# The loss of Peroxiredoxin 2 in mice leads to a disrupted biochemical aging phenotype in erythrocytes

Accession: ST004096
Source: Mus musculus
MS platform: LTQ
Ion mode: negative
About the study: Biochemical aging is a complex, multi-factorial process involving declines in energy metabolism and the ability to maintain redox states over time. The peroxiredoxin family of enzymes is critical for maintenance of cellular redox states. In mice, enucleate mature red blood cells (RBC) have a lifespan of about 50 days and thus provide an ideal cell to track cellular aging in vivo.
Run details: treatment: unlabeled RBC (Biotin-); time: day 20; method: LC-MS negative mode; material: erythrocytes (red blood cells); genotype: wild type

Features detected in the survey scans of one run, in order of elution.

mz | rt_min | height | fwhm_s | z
315.5 | 4.93 | 2.3e3 | 4 | -
342.2 | 4.93 | 2.3e3 | 3 | -
421.4 | 4.93 | 2.2e3 | 4 | -
492.6 | 4.93 | 2.1e3 | 4 | -
490.0 | 4.93 | 2.0e3 | 6 | -
763.0 | 4.93 | 1.8e3 | 4 | -
596.3 | 4.93 | 1.7e3 | 3 | -
376.4 | 4.93 | 9.9e3 | 2 | -
398.9 | 4.93 | 3.4e3 | 9 | -
559.6 | 4.93 | 3.3e3 | 2 | -
551.4 | 4.93 | 3.0e3 | 2 | 1
262.4 | 4.93 | 2.6e3 | 2 | -
268.2 | 4.93 | 2.6e3 | 5 | -
382.5 | 4.93 | 2.6e3 | 3 | -
588.7 | 4.93 | 2.3e3 | 2 | -
525.2 | 4.93 | 2.2e3 | 4 | -
451.6 | 4.93 | 1.9e3 | 10 | -
409.4 | 4.93 | 1.5e3 | 2 | -
480.3 | 4.94 | 5.8e3 | 2 | -
377.1 | 4.94 | 4.2e3 | 3 | -
481.2 | 4.94 | 3.7e3 | 3 | -
204.1 | 4.94 | 3.1e3 | 3 | -
501.9 | 4.94 | 2.4e3 | 5 | -
561.2 | 4.94 | 2.2e3 | 4 | -
647.2 | 4.94 | 1.9e3 | 3 | -
872.3 | 4.94 | 1.4e3 | 3 | -
217.0 | 4.95 | 4.7e3 | 4 | -
508.5 | 4.95 | 2.3e3 | 2 | -
347.1 | 4.95 | 2.1e3 | 4 | -
307.3 | 4.95 | 2.1e3 | 1 | -
426.9 | 4.95 | 1.8e3 | 4 | -
360.1 | 4.96 | 1.1e4 | 3 | 1
312.2 | 4.96 | 4.8e3 | 3 | -
286.4 | 4.96 | 3.7e3 | 3 | -
329.7 | 4.96 | 3.6e3 | 4 | -
358.2 | 4.96 | 3.3e3 | 3 | -
385.3 | 4.96 | 2.7e3 | 4 | -
323.2 | 4.96 | 2.5e3 | 2 | -
258.9 | 4.96 | 2.4e3 | 4 | -
443.2 | 4.96 | 2.0e3 | 5 | -
466.6 | 4.96 | 1.9e3 | 8 | -
408.5 | 4.96 | 1.9e3 | 6 | -
469.3 | 4.96 | 1.8e3 | 2 | 1
831.4 | 4.96 | 1.7e3 | 4 | -
487.0 | 4.96 | 1.6e3 | 3 | 1
446.7 | 4.96 | 1.3e3 | 4 | -
311.2 | 4.96 | 1.2e4 | 3 | -
289.0 | 4.96 | 3.4e3 | 3 | -
392.6 | 4.96 | 3.0e3 | 3 | -
735.4 | 4.96 | 2.4e3 | 3 | -
750.0 | 4.96 | 2.2e3 | 3 | -
464.7 | 4.96 | 2.1e3 | 3 | -
512.1 | 4.96 | 1.8e3 | 4 | -
387.8 | 4.96 | 1.5e3 | 4 | -
667.5 | 4.96 | 1.5e3 | 3 | -
592.0 | 4.96 | 1.4e3 | 3 | -
373.2 | 4.97 | 4.2e3 | 4 | -
384.4 | 4.97 | 2.5e3 | 5 | -
435.4 | 4.97 | 2.1e3 | 5 | -
371.3 | 4.97 | 1.9e3 | 4 | -
472.2 | 4.97 | 1.4e3 | 3 | -
748.3 | 4.97 | 1.4e3 | 3 | -
324.6 | 4.98 | 4.2e3 | 5 | -
484.8 | 4.98 | 2.5e3 | 2 | -
457.6 | 4.98 | 2.4e3 | 3 | -
416.7 | 4.98 | 2.3e3 | 4 | -
657.7 | 4.98 | 1.6e3 | 2 | -
461.3 | 4.98 | 1.4e3 | 4 | -
456.3 | 4.98 | 5.3e3 | 2 | -
398.5 | 4.98 | 3.3e3 | 2 | -
817.9 | 4.98 | 3.0e3 | 2 | -
427.6 | 4.98 | 2.9e3 | 2 | -
290.3 | 4.98 | 1.9e3 | 3 | -
521.6 | 4.98 | 1.5e3 | 2 | -
666.3 | 4.98 | 1.4e3 | 5 | -
483.9 | 4.98 | 1.4e3 | 4 | -
301.2 | 4.99 | 5.9e3 | 3 | -
526.3 | 4.99 | 2.9e3 | 3 | -
441.4 | 4.99 | 2.9e3 | 4 | -
414.9 | 4.99 | 2.1e3 | 5 | -
351.5 | 4.99 | 1.6e3 | 5 | -
507.3 | 4.99 | 1.6e3 | 6 | -
516.1 | 4.99 | 1.6e3 | 4 | -
455.0 | 4.99 | 1.5e3 | 3 | -
406.7 | 4.99 | 1.5e3 | 3 | -
422.5 | 4.99 | 1.3e3 | 7 | -
534.6 | 5.00 | 2.2e3 | 2 | -
420.7 | 5.00 | 1.7e3 | 4 | -
445.8 | 5.00 | 1.5e3 | 4 | -
645.0 | 5.01 | 1.5e4 | 2 | 1
449.2 | 5.01 | 4.9e3 | 1 | -
389.1 | 5.01 | 2.8e3 | 1 | -
356.2 | 5.01 | 2.6e3 | 4 | -
370.9 | 5.01 | 2.1e3 | 2 | -
434.8 | 5.01 | 1.7e3 | 4 | -
260.1 | 5.01 | 1.5e3 | 6 | -
444.6 | 5.01 | 1.5e3 | 6 | -
504.2 | 5.02 | 9.0e3 | 3 | 1
392.9 | 5.02 | 2.5e3 | 4 | -
337.7 | 5.02 | 1.5e3 | 4 | -
653.1 | 5.02 | 1.5e3 | 3 | -
408.8 | 5.02 | 1.4e3 | 4 | -
701.4 | 5.02 | 1.4e3 | 5 | -
369.5 | 5.02 | 1.3e3 | 4 | -
266.4 | 5.02 | 8.0e3 | 2 | -
835.2 | 5.02 | 1.4e3 | 3 | -
601.1 | 5.02 | 1.4e3 | 4 | -
287.0 | 5.03 | 4.3e3 | 7 | -
400.4 | 5.03 | 3.9e3 | 3 | -
396.8 | 5.03 | 2.4e3 | 3 | -
292.4 | 5.03 | 2.1e3 | 7 | -
99.2 | 5.04 | 1.1e4 | 22 | -
302.6 | 5.04 | 3.5e3 | 4 | -
361.3 | 5.04 | 3.4e3 | 3 | -
490.5 | 5.04 | 2.7e3 | 5 | -
358.5 | 5.04 | 2.3e3 | 5 | -
479.1 | 5.04 | 1.8e3 | 8 | -
688.3 | 5.04 | 1.6e3 | 4 | -
344.0 | 5.04 | 3.8e3 | 6 | -
432.5 | 5.04 | 1.8e3 | 5 | -
394.7 | 5.04 | 1.6e3 | 2 | -
760.6 | 5.04 | 1.5e3 | 3 | -
322.6 | 5.05 | 2.3e3 | 3 | -
248.3 | 5.05 | 2.1e3 | 6 | -
684.3 | 5.05 | 1.7e3 | 5 | -
758.3 | 5.05 | 1.5e3 | 4 | -
407.4 | 5.06 | 1.4e4 | 2 | 1
447.2 | 5.06 | 1.2e4 | 2 | 1
387.4 | 5.06 | 2.5e3 | 4 | -
576.3 | 5.06 | 2.1e3 | 4 | -
575.1 | 5.06 | 2.0e3 | 4 | -
405.4 | 5.06 | 1.6e3 | 2 | -
371.4 | 5.07 | 3.4e3 | 6 | -
420.3 | 5.07 | 3.2e3 | 2 | -
516.5 | 5.07 | 1.7e3 | 3 | -
456.8 | 5.07 | 1.7e3 | 6 | -
670.0 | 5.07 | 1.5e3 | 5 | -
449.3 | 5.07 | 5.8e3 | 2 | -
372.7 | 5.07 | 5.5e3 | 11 | -
357.2 | 5.07 | 3.3e3 | 3 | -
288.2 | 5.07 | 2.3e3 | 8 | -
793.4 | 5.07 | 2.2e3 | 3 | -
450.6 | 5.07 | 2.1e3 | 3 | -
262.0 | 5.07 | 2.1e3 | 3 | -
661.5 | 5.07 | 1.6e3 | 3 | -
563.2 | 5.07 | 1.3e3 | 9 | -
510.5 | 5.07 | 1.3e3 | 8 | -
299.2 | 5.08 | 1.5e4 | 3 | 1
454.1 | 5.08 | 8.0e3 | 2 | -
342.7 | 5.08 | 3.8e3 | 5 | -
460.9 | 5.08 | 2.2e3 | 3 | -
716.3 | 5.08 | 2.1e3 | 3 | -
537.9 | 5.08 | 1.7e3 | 4 | -
590.3 | 5.08 | 1.5e3 | 6 | -
358.1 | 5.08 | 1.4e3 | 5 | -
523.5 | 5.08 | 1.4e3 | 3 | -
471.3 | 5.08 | 1.4e3 | 7 | -
737.5 | 5.08 | 1.4e3 | 4 | -
463.3 | 5.09 | 2.8e3 | 3 | -
350.0 | 5.09 | 2.8e3 | 2 | -
428.5 | 5.09 | 2.5e3 | 6 | -
384.9 | 5.09 | 2.5e3 | 4 | -
477.3 | 5.09 | 1.5e3 | 6 | -
266.4 | 5.09 | 1.3e4 | 2 | -
366.2 | 5.09 | 3.1e3 | 3 | -
395.2 | 5.09 | 2.9e3 | 3 | -
347.1 | 5.09 | 2.5e3 | 5 | -
436.9 | 5.09 | 2.3e3 | 3 | -
425.8 | 5.09 | 1.3e3 | 3 | -
274.0 | 5.10 | 1.1e4 | 2 | -
251.2 | 5.10 | 5.1e3 | 4 | -
296.4 | 5.10 | 3.8e3 | 6 | -
440.9 | 5.10 | 3.5e3 | 4 | -
381.1 | 5.10 | 2.2e3 | 5 | -
454.7 | 5.10 | 1.8e3 | 3 | -
393.7 | 5.10 | 1.7e3 | 3 | -
206.3 | 5.11 | 1.1e4 | 2 | -
344.3 | 5.11 | 8.1e3 | 2 | -
328.4 | 5.11 | 4.8e3 | 3 | -
418.5 | 5.11 | 4.3e3 | 4 | -
436.2 | 5.11 | 3.1e3 | 3 | -
884.1 | 5.11 | 2.2e3 | 3 | -
438.3 | 5.11 | 1.9e3 | 3 | -
443.7 | 5.11 | 1.8e3 | 3 | -
750.2 | 5.11 | 1.7e3 | 2 | -
494.0 | 5.11 | 1.5e3 | 3 | -
335.2 | 5.11 | 1.1e4 | 3 | -
348.5 | 5.11 | 4.2e3 | 5 | -
360.9 | 5.11 | 3.9e3 | 3 | -
792.6 | 5.11 | 3.2e3 | 2 | -
514.3 | 5.11 | 3.2e3 | 3 | 1
224.2 | 5.11 | 3.2e3 | 11 | -
553.5 | 5.11 | 2.9e3 | 2 | -
729.2 | 5.11 | 2.5e3 | 2 | -
736.5 | 5.11 | 2.2e3 | 10 | -
608.6 | 5.11 | 2.0e3 | 5 | -
698.3 | 5.11 | 2.0e3 | 3 | -
859.6 | 5.11 | 2.0e3 | 6 | -
732.8 | 5.11 | 1.7e3 | 3 | -
558.1 | 5.11 | 1.7e3 | 3 | -
524.6 | 5.12 | 7.0e3 | 2 | 1
375.1 | 5.12 | 5.3e3 | 4 | -
174.3 | 5.12 | 4.4e3 | 12 | -
554.7 | 5.12 | 4.3e3 | 1 | -
861.4 | 5.12 | 2.5e3 | 3 | -
529.4 | 5.12 | 2.2e3 | 3 | -
630.5 | 5.12 | 1.6e3 | 3 | -
357.1 | 5.13 | 1.5e4 | 2 | -
441.4 | 5.13 | 3.3e3 | 5 | -
873.2 | 5.13 | 2.2e3 | 5 | -
464.1 | 5.13 | 2.2e3 | 3 | -
750.5 | 5.13 | 1.8e3 | 4 | -
363.2 | 5.14 | 1.0e4 | 2 | -
394.4 | 5.14 | 6.2e3 | 3 | -
370.6 | 5.14 | 6.1e3 | 7 | -
562.1 | 5.14 | 1.4e3 | 3 | -
292.3 | 5.14 | 9.1e3 | 4 | -
412.3 | 5.14 | 6.2e3 | 3 | -
177.2 | 5.14 | 5.3e3 | 20 | -
443.2 | 5.14 | 3.6e3 | 9 | -
420.8 | 5.14 | 2.3e3 | 5 | -
871.3 | 5.14 | 2.1e3 | 3 | -
712.4 | 5.14 | 2.1e3 | 4 | -
505.2 | 5.14 | 2.1e3 | 4 | -
540.4 | 5.14 | 1.8e3 | 5 | -
373.1 | 5.15 | 9.3e3 | 4 | -
389.4 | 5.15 | 8.1e3 | 3 | -
764.4 | 5.15 | 5.3e3 | 2 | 1
388.8 | 5.15 | 3.2e3 | 3 | -
546.6 | 5.15 | 2.1e3 | 3 | -
846.1 | 5.15 | 2.1e3 | 6 | -
860.4 | 5.15 | 2.0e3 | 3 | -
315.3 | 5.16 | 9.4e3 | 5 | -
390.1 | 5.16 | 8.1e3 | 3 | -
360.1 | 5.16 | 3.3e3 | 3 | -
481.4 | 5.16 | 2.5e3 | 3 | -
876.9 | 5.16 | 1.7e3 | 3 | -
577.5 | 5.16 | 1.6e3 | 3 | -
487.5 | 5.16 | 1.6e3 | 5 | -
432.2 | 5.16 | 5.2e3 | 3 | -
425.2 | 5.16 | 4.7e3 | 3 | -
433.1 | 5.16 | 3.9e3 | 3 | -
526.3 | 5.16 | 3.4e3 | 2 | 1
584.0 | 5.16 | 2.8e3 | 4 | -
517.5 | 5.16 | 2.1e3 | 5 | -
503.4 | 5.16 | 2.0e3 | 2 | -
875.3 | 5.16 | 1.9e3 | 3 | -
513.9 | 5.16 | 1.9e3 | 3 | -
469.7 | 5.16 | 1.4e3 | 3 | -
291.2 | 5.17 | 1.4e4 | 3 | -
726.3 | 5.17 | 1.2e4 | 2 | -
377.4 | 5.17 | 1.1e4 | 2 | -
490.2 | 5.17 | 4.3e3 | 2 | -
656.3 | 5.17 | 3.6e3 | 2 | 1
428.3 | 5.17 | 2.9e3 | 4 | -
531.5 | 5.17 | 2.8e3 | 3 | -
486.5 | 5.17 | 2.1e3 | 5 | -
834.9 | 5.17 | 2.0e3 | 6 | -
607.6 | 5.17 | 1.8e3 | 5 | -
887.3 | 5.17 | 1.6e3 | 2 | -
756.3 | 5.18 | 7.7e3 | 2 | -
491.1 | 5.18 | 5.4e3 | 6 | -
489.8 | 5.18 | 2.6e3 | 3 | -
915.2 | 5.18 | 2.3e3 | 4 | -
774.4 | 5.18 | 2.0e3 | 3 | -
734.2 | 5.18 | 1.9e3 | 4 | -
885.1 | 5.18 | 1.3e3 | 8 | -
430.1 | 5.19 | 6.8e3 | 2 | -
507.3 | 5.19 | 2.2e3 | 5 | -
860.3 | 5.19 | 2.2e3 | 2 | -
758.4 | 5.19 | 2.0e3 | 2 | -
548.4 | 5.19 | 1.6e3 | 5 | -
355.2 | 5.19 | 1.4e4 | 3 | -
305.3 | 5.19 | 1.2e4 | 3 | -
338.3 | 5.19 | 8.0e3 | 7 | -
328.1 | 5.19 | 5.7e3 | 5 | -
457.3 | 5.19 | 5.0e3 | 2 | -
834.1 | 5.19 | 4.6e3 | 4 | -
288.0 | 5.19 | 3.8e3 | 3 | -
452.4 | 5.19 | 3.2e3 | 5 | -
830.5 | 5.19 | 2.8e3 | 8 | -
666.2 | 5.19 | 1.3e3 | 3 | -
207.1 | 5.20 | 6.5e3 | 12 | -
356.3 | 5.20 | 6.2e3 | 3 | -
444.2 | 5.20 | 3.5e3 | 5 | -
523.6 | 5.20 | 2.3e3 | 5 | -
770.2 | 5.21 | 1.5e4 | 2 | 1
398.1 | 5.21 | 1.5e4 | 3 | -
372.5 | 5.21 | 1.1e4 | 4 | -
221.3 | 5.21 | 9.8e3 | 2 | -
223.3 | 5.21 | 9.2e3 | 2 | -
465.3 | 5.21 | 4.4e3 | 4 | -
391.3 | 5.21 | 4.1e3 | 8 | -
627.3 | 5.21 | 2.6e3 | 4 | -
570.8 | 5.21 | 1.7e3 | 7 | -
424.9 | 5.21 | 1.4e4 | 2 | -
463.4 | 5.21 | 1.4e4 | 1 | -
384.5 | 5.21 | 9.7e3 | 2 | -
246.1 | 5.21 | 4.6e3 | 2 | -
247.2 | 5.21 | 4.5e3 | 5 | -
324.6 | 5.21 | 4.1e3 | 6 | -
554.4 | 5.21 | 3.9e3 | 6 | -
678.1 | 5.21 | 3.7e3 | 3 | -
901.9 | 5.21 | 3.4e3 | 3 | -
204.2 | 5.21 | 3.3e3 | 9 | -
501.7 | 5.21 | 3.2e3 | 2 | -
736.6 | 5.21 | 3.1e3 | 2 | -
845.7 | 5.21 | 2.2e3 | 3 | -
698.2 | 5.21 | 2.2e3 | 3 | -
780.5 | 5.21 | 2.1e3 | 3 | -
585.5 | 5.21 | 1.9e3 | 4 | -
374.6 | 5.22 | 5.8e3 | 3 | -
140.2 | 5.22 | 3.4e3 | 2 | -
496.4 | 5.22 | 3.2e3 | 3 | -
871.0 | 5.22 | 2.5e3 | 3 | -
712.5 | 5.22 | 2.4e3 | 3 | -
514.6 | 5.22 | 2.3e3 | 5 | -
479.0 | 5.23 | 8.3e3 | 3 | -
830.4 | 5.23 | 3.3e3 | 3 | -
569.2 | 5.23 | 3.1e3 | 2 | -
538.2 | 5.23 | 2.5e3 | 3 | -
630.5 | 5.23 | 1.9e3 | 3 | -
903.6 | 5.23 | 1.8e3 | 2 | -
666.6 | 5.23 | 1.6e3 | 3 | -
370.2 | 5.23 | 1.0e4 | 2 | -
648.2 | 5.23 | 8.6e3 | 2 | -
633.1 | 5.23 | 8.1e3 | 2 | -
462.7 | 5.23 | 6.3e3 | 3 | -
322.4 | 5.23 | 5.2e3 | 7 | -
820.2 | 5.23 | 4.4e3 | 9 | 1
507.9 | 5.23 | 3.1e3 | 4 | -
260.2 | 5.23 | 2.5e3 | 4 | -
268.4 | 5.24 | 9.8e3 | 4 | -
270.3 | 5.24 | 9.4e3 | 10 | -
438.3 | 5.24 | 6.6e3 | 3 | -
834.4 | 5.24 | 5.9e3 | 2 | -
435.0 | 5.24 | 4.2e3 | 3 | -
423.3 | 5.24 | 3.7e3 | 8 | -
555.5 | 5.24 | 3.6e3 | 2 | -
723.2 | 5.24 | 2.4e3 | 3 | -
412.2 | 5.25 | 1.5e4 | 3 | -
289.1 | 5.25 | 1.5e4 | 5 | 1
488.4 | 5.25 | 1.2e4 | 4 | -
442.8 | 5.25 | 1.2e4 | 3 | -
487.4 | 5.25 | 1.1e4 | 3 | -
443.6 | 5.25 | 1.1e4 | 2 | -
441.3 | 5.25 | 1.0e4 | 2 | -
489.2 | 5.25 | 9.7e3 | 3 | -
481.2 | 5.25 | 7.9e3 | 3 | -
212.2 | 5.25 | 7.8e3 | 15 | -
460.4 | 5.25 | 7.4e3 | 3 | -
469.3 | 5.25 | 5.5e3 | 3 | -
486.1 | 5.25 | 5.5e3 | 3 | -
424.5 | 5.25 | 4.9e3 | 3 | -
437.2 | 5.25 | 4.8e3 | 7 | -
449.5 | 5.25 | 3.9e3 | 5 | -
492.2 | 5.25 | 3.0e3 | 3 | -
499.6 | 5.25 | 2.9e3 | 3 | -
556.5 | 5.25 | 2.8e3 | 5 | -
350.2 | 5.25 | 2.5e3 | 3 | -
789.6 | 5.25 | 2.4e3 | 4 | -
757.8 | 5.25 | 2.0e3 | 3 | -
472.9 | 5.26 | 1.3e4 | 2 | -
262.1 | 5.26 | 1.3e4 | 2 | -
480.1 | 5.26 | 9.7e3 | 2 | -
473.7 | 5.26 | 8.8e3 | 4 | -
401.2 | 5.26 | 8.0e3 | 7 | -
321.3 | 5.26 | 7.5e3 | 6 | -
442.0 | 5.26 | 6.2e3 | 6 | -
118.2 | 5.26 | 6.0e3 | 3 | -
111.2 | 5.26 | 5.3e3 | 4 | -
352.3 | 5.26 | 5.1e3 | 4 | -
337.3 | 5.26 | 4.8e3 | 3 | -
465.9 | 5.26 | 4.6e3 | 3 | -
817.5 | 5.26 | 3.9e3 | 4 | -
422.3 | 5.26 | 3.7e3 | 3 | -
206.2 | 5.26 | 3.6e3 | 6 | -
154.2 | 5.26 | 3.4e3 | 9 | -
860.5 | 5.26 | 3.0e3 | 1 | -
521.7 | 5.26 | 2.9e3 | 4 | -
596.6 | 5.26 | 2.5e3 | 3 | -
750.5 | 5.26 | 2.2e3 | 3 | -
636.5 | 5.26 | 1.8e3 | 8 | -
496.7 | 5.26 | 1.6e3 | 3 | -
183.2 | 5.26 | 1.5e4 | 38 | -
432.4 | 5.26 | 8.6e3 | 2 | -
730.4 | 5.26 | 8.5e3 | 2 | -
386.4 | 5.26 | 6.0e3 | 3 | -
240.3 | 5.26 | 5.2e3 | 1 | -
732.2 | 5.26 | 2.8e3 | 3 | -
796.6 | 5.26 | 1.4e3 | 4 | -
533.3 | 5.27 | 1.1e4 | 3 | -
794.2 | 5.27 | 7.3e3 | 3 | -
517.8 | 5.27 | 3.5e3 | 4 | -
307.2 | 5.28 | 1.6e4 | 4 | 1
818.2 | 5.28 | 1.2e4 | 14 | -
237.3 | 5.28 | 1.2e4 | 4 | -
438.5 | 5.28 | 8.1e3 | 3 | -
522.9 | 5.28 | 6.2e3 | 2 | -
562.4 | 5.28 | 5.4e3 | 3 | -
